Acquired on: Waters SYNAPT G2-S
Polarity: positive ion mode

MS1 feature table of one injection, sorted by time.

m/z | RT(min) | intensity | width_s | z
873.699 | 15.86 | 7.1e3 | 49 | -
106.037 | 15.86 | 5.4e3 | 500 | -
703.549 | 15.86 | 5.3e3 | 44 | -
559.472 | 15.91 | 8.8e3 | 35 | -
824.740 | 15.91 | 7.9e3 | 26 | -
409.382 | 15.91 | 6.5e3 | 38 | -
593.513 | 15.91 | 6.3e3 | 32 | -
703.660 | 15.99 | 1.2e4 | 14 | -
905.688 | 16.04 | 1.1e4 | 69 | 1
885.755 | 16.04 | 7.9e3 | 23 | -
109.101 | 16.04 | 4.5e3 | 58 | -
852.769 | 16.04 | 4.3e3 | 15 | -
479.446 | 16.09 | 9.0e3 | 29 | -
838.751 | 16.09 | 6.2e3 | 26 | -
355.284 | 16.09 | 4.6e3 | 20 | -
587.575 | 16.14 | 1.2e4 | 18 | -
613.591 | 16.14 | 8.4e3 | 12 | -
1107.898 | 16.14 | 8.1e3 | 18 | 1
467.446 | 16.14 | 7.3e3 | 29 | -
493.462 | 16.19 | 1.0e4 | 26 | -
717.675 | 16.19 | 9.2e3 | 12 | -
453.431 | 16.19 | 7.2e3 | 29 | -
297.242 | 16.19 | 5.9e3 | 40 | -
575.575 | 16.24 | 1.3e4 | 15 | 1
430.090 | 16.24 | 1.2e4 | 105 | -
588.508 | 16.24 | 5.2e3 | 23 | -
705.675 | 16.29 | 1.1e4 | 15 | -
885.776 | 16.29 | 8.9e3 | 32 | -
889.719 | 16.29 | 5.9e3 | 26 | -
237.222 | 16.34 | 1.3e4 | 58 | -
219.211 | 16.34 | 9.8e3 | 69 | -
337.273 | 16.34 | 9.6e3 | 76 | -
481.461 | 16.34 | 9.2e3 | 32 | -
121.101 | 16.34 | 4.7e3 | 63 | -
993.869 | 16.40 | 1.4e4 | 17 | 1
341.018 | 16.40 | 1.0e4 | 79 | -
223.064 | 16.40 | 8.4e3 | 79 | -
325.274 | 16.47 | 1.4e4 | 47 | -
587.503 | 16.47 | 1.2e4 | 35 | -
495.266 | 16.47 | 9.8e3 | 87 | -
507.477 | 16.47 | 8.7e3 | 26 | -
188.054 | 16.52 | 6.3e3 | 498 | -
214.090 | 16.52 | 4.8e3 | 61 | -
912.801 | 16.57 | 9.8e3 | 12 | 1
263.237 | 16.57 | 9.0e3 | 87 | -
898.724 | 16.63 | 1.4e4 | 12 | -
603.606 | 16.63 | 8.2e3 | 12 | -
245.226 | 16.68 | 7.7e3 | 55 | -
509.491 | 16.68 | 7.3e3 | 26 | -
627.536 | 16.68 | 6.4e3 | 26 | -
149.132 | 16.73 | 5.2e3 | 52 | -
535.507 | 16.78 | 1.4e4 | 15 | -
495.477 | 16.78 | 1.4e4 | 35 | -
615.534 | 16.78 | 8.3e3 | 24 | -
521.492 | 16.78 | 8.3e3 | 24 | -
247.242 | 16.83 | 1.0e4 | 61 | -
552.332 | 16.83 | 5.0e3 | 21 | -
273.258 | 16.96 | 5.8e3 | 49 | -
411.396 | 17.01 | 1.4e4 | 34 | -
523.507 | 17.06 | 9.2e3 | 20 | -
549.524 | 17.11 | 1.0e4 | 29 | -
657.581 | 17.16 | 9.2e3 | 20 | -
645.581 | 17.26 | 1.1e4 | 18 | -
574.490 | 17.26 | 5.4e3 | 18 | -
853.670 | 17.31 | 6.8e3 | 49 | -
605.586 | 17.44 | 1.2e4 | 23 | -
1012.926 | 17.64 | 1.3e4 | 12 | -
607.601 | 17.64 | 1.2e4 | 15 | -
701.644 | 17.74 | 1.3e4 | 21 | -
158.154 | 17.79 | 6.0e3 | 58 | -
453.430 | 17.92 | 1.1e4 | 29 | -
653.571 | 17.97 | 8.6e3 | 38 | -
798.742 | 18.07 | 9.6e3 | 18 | -
411.396 | 18.33 | 7.4e3 | 87 | -
371.055 | 18.40 | 1.1e4 | 283 | -
599.503 | 18.45 | 6.3e3 | 55 | -
896.771 | 18.45 | 6.1e3 | 53 | -
761.737 | 18.50 | 1.3e4 | 17 | -
787.753 | 18.50 | 1.3e4 | 14 | -
508.445 | 18.50 | 5.8e3 | 44 | -
877.726 | 18.50 | 5.5e3 | 50 | -
1039.958 | 18.56 | 1.2e4 | 23 | -
871.765 | 18.56 | 6.1e3 | 50 | -
305.247 | 18.61 | 6.9e3 | 570 | -
803.784 | 18.66 | 1.3e4 | 17 | -
1053.974 | 18.66 | 1.2e4 | 21 | -
927.777 | 18.71 | 6.0e3 | 58 | -
911.745 | 18.71 | 5.8e3 | 46 | -
905.684 | 18.71 | 5.5e3 | 49 | -
758.222 | 18.76 | 5.8e3 | 47 | -
441.322 | 18.76 | 5.4e3 | 38 | -
708.490 | 18.81 | 6.5e3 | 58 | -
623.954 | 18.81 | 5.7e3 | 58 | -
804.707 | 18.81 | 5.2e3 | 32 | -
71.086 | 18.89 | 6.4e3 | 41 | -
273.258 | 18.89 | 5.9e3 | 38 | -
928.834 | 18.89 | 5.4e3 | 20 | -
283.282 | 18.94 | 6.9e3 | 101 | -
571.428 | 18.94 | 6.4e3 | 67 | -
113.133 | 18.94 | 6.3e3 | 69 | -
874.732 | 18.94 | 6.1e3 | 52 | -
303.305 | 18.94 | 6.0e3 | 58 | -
209.201 | 18.99 | 1.3e4 | 370 | -
287.237 | 18.99 | 9.5e3 | 506 | -
427.304 | 18.99 | 7.5e3 | 387 | -
358.368 | 18.99 | 6.4e3 | 63 | -
617.512 | 18.99 | 6.0e3 | 50 | -
577.415 | 18.99 | 5.9e3 | 58 | -
366.373 | 18.99 | 5.7e3 | 38 | -
684.203 | 18.99 | 5.3e3 | 23 | -
429.376 | 18.99 | 5.0e3 | 32 | -
620.436 | 19.04 | 1.2e4 | 373 | 1
488.358 | 19.04 | 1.0e4 | 373 | -
371.102 | 19.04 | 7.4e3 | 38 | -
459.278 | 19.04 | 6.7e3 | 81 | -
391.285 | 19.04 | 6.1e3 | 69 | -
798.666 | 19.04 | 5.9e3 | 47 | -
388.394 | 19.04 | 5.9e3 | 40 | -
802.641 | 19.04 | 5.5e3 | 46 | -
706.502 | 19.04 | 5.0e3 | 15 | -
832.241 | 19.04 | 4.7e3 | 12 | -
532.384 | 19.09 | 1.3e4 | 376 | -
503.107 | 19.09 | 1.0e4 | 64 | 1
445.121 | 19.09 | 9.8e3 | 35 | -
837.694 | 19.09 | 6.7e3 | 66 | -
221.085 | 19.09 | 6.7e3 | 29 | -
256.263 | 19.09 | 6.5e3 | 55 | -
704.510 | 19.09 | 6.4e3 | 67 | -
886.733 | 19.09 | 6.3e3 | 61 | -
847.702 | 19.09 | 5.2e3 | 29 | -
591.498 | 19.09 | 4.6e3 | 21 | -
576.410 | 19.14 | 1.3e4 | 373 | -
223.064 | 19.14 | 1.0e4 | 50 | -
643.527 | 19.14 | 9.2e3 | 142 | -
341.018 | 19.14 | 7.0e3 | 35 | -
336.326 | 19.14 | 6.2e3 | 50 | -
268.263 | 19.14 | 6.1e3 | 52 | -
258.279 | 19.14 | 6.1e3 | 64 | -
638.471 | 19.14 | 4.8e3 | 35 | -
118.123 | 19.14 | 4.5e3 | 32 | -
298.347 | 19.19 | 5.7e3 | 55 | -
579.427 | 19.19 | 5.4e3 | 43 | -
304.301 | 19.24 | 8.8e3 | 388 | -
312.363 | 19.24 | 8.4e3 | 379 | -
853.671 | 19.24 | 7.6e3 | 61 | -
667.980 | 19.24 | 7.5e3 | 78 | -
828.658 | 19.24 | 7.1e3 | 78 | -
787.620 | 19.24 | 7.0e3 | 72 | -
469.331 | 19.24 | 6.8e3 | 75 | -
601.439 | 19.24 | 6.8e3 | 78 | -
682.497 | 19.24 | 6.5e3 | 69 | -
645.967 | 19.24 | 6.3e3 | 64 | -
814.641 | 19.24 | 6.3e3 | 55 | -
660.487 | 19.24 | 6.3e3 | 61 | -
860.716 | 19.24 | 6.2e3 | 69 | -
893.700 | 19.24 | 6.0e3 | 52 | -
326.378 | 19.24 | 5.4e3 | 29 | -
922.734 | 19.24 | 5.3e3 | 40 | -
887.740 | 19.24 | 5.2e3 | 43 | -
804.655 | 19.24 | 5.2e3 | 26 | -
913.759 | 19.24 | 4.7e3 | 23 | -
284.331 | 19.24 | 4.6e3 | 26 | -
770.049 | 19.29 | 8.7e3 | 29 | -
733.521 | 19.29 | 8.4e3 | 58 | 2
755.531 | 19.29 | 8.1e3 | 17 | 2
791.559 | 19.29 | 7.6e3 | 20 | 2
689.993 | 19.29 | 7.6e3 | 75 | -
881.702 | 19.29 | 7.4e3 | 81 | -
471.288 | 19.29 | 6.4e3 | 43 | -
726.523 | 19.29 | 6.3e3 | 20 | -
712.006 | 19.29 | 6.3e3 | 43 | -
104.107 | 19.29 | 6.3e3 | 41 | -
748.537 | 19.29 | 6.2e3 | 20 | -
667.414 | 19.29 | 5.1e3 | 20 | -
701.409 | 19.29 | 4.9e3 | 20 | -
555.354 | 19.42 | 1.1e4 | 17 | 2
577.367 | 19.42 | 1.1e4 | 17 | -
533.340 | 19.42 | 9.9e3 | 17 | 1
599.380 | 19.42 | 9.0e3 | 12 | 2
511.327 | 19.42 | 8.5e3 | 17 | -
621.393 | 19.42 | 7.9e3 | 12 | 2
489.314 | 19.42 | 7.7e3 | 17 | -
166.134 | 19.42 | 7.0e3 | 18 | -
643.405 | 19.42 | 5.3e3 | 15 | 2
606.384 | 19.42 | 4.1e3 | 12 | -
628.395 | 19.42 | 3.6e3 | 15 | -
665.419 | 19.47 | 4.0e3 | 15 | -
687.432 | 19.47 | 3.1e3 | 12 | -
223.156 | 19.57 | 9.6e3 | 26 | -
